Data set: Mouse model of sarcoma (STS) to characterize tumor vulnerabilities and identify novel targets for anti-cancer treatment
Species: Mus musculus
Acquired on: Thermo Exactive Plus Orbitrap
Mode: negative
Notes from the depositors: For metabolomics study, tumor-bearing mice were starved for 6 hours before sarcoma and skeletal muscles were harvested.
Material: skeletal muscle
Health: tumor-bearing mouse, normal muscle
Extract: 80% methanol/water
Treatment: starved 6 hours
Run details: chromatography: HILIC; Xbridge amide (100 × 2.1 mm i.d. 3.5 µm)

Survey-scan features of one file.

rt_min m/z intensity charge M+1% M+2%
1.41 141.017 1.1e6 - - -
1.48 187.007 2.4e6 1 8 4
1.48 201.023 7.5e5 1 12 4
1.48 265.148 6.6e5 1 11 2
1.48 188.986 5.9e5 1 7 7
1.50 325.184 6.4e7 1 20 4
1.50 311.169 6.2e7 1 18 4
1.50 339.200 2.9e7 1 21 4
1.50 297.153 2.2e7 1 16 4
1.50 172.991 3.8e6 1 7 5
1.50 183.010 1.1e6 1 8 4
1.50 323.169 8.4e5 1 18 53
1.50 353.215 7.6e5 1 21 2
1.50 309.153 6.1e5 1 21 73
1.50 283.138 5.4e5 1 15 4
1.50 637.362 4.5e5 1 39 6
1.50 651.378 4.2e5 1 35 9
1.50 295.138 4.1e5 1 21 36
1.50 337.184 3.8e5 1 20 52
1.55 212.002 3.1e6 1 8 5
1.59 118.904 3.7e5 - - -
1.64 202.029 5.6e5 1 6 4
1.67 327.233 8.4e6 1 24 3
1.67 82.954 8.4e5 - - -
1.69 303.233 8.1e6 1 22 2
1.69 277.218 4.4e6 1 18 -
1.69 301.217 6.7e5 1 23 -
1.69 223.170 5.3e5 1 15 -
1.69 251.202 5.0e5 1 14 -
1.69 114.936 4.9e5 - - -
1.69 237.150 3.9e5 1 10 -
1.69 171.103 3.8e5 - - -
1.71 279.233 4.3e7 1 19 -
1.71 227.202 8.7e6 1 15 1
1.71 253.217 7.8e6 1 17 9
1.71 295.228 5.6e6 1 19 2
1.71 297.244 3.3e6 1 19 2
1.71 199.170 2.4e6 1 12 -
1.71 329.249 1.6e6 1 25 2
1.71 293.212 1.1e6 1 18 -
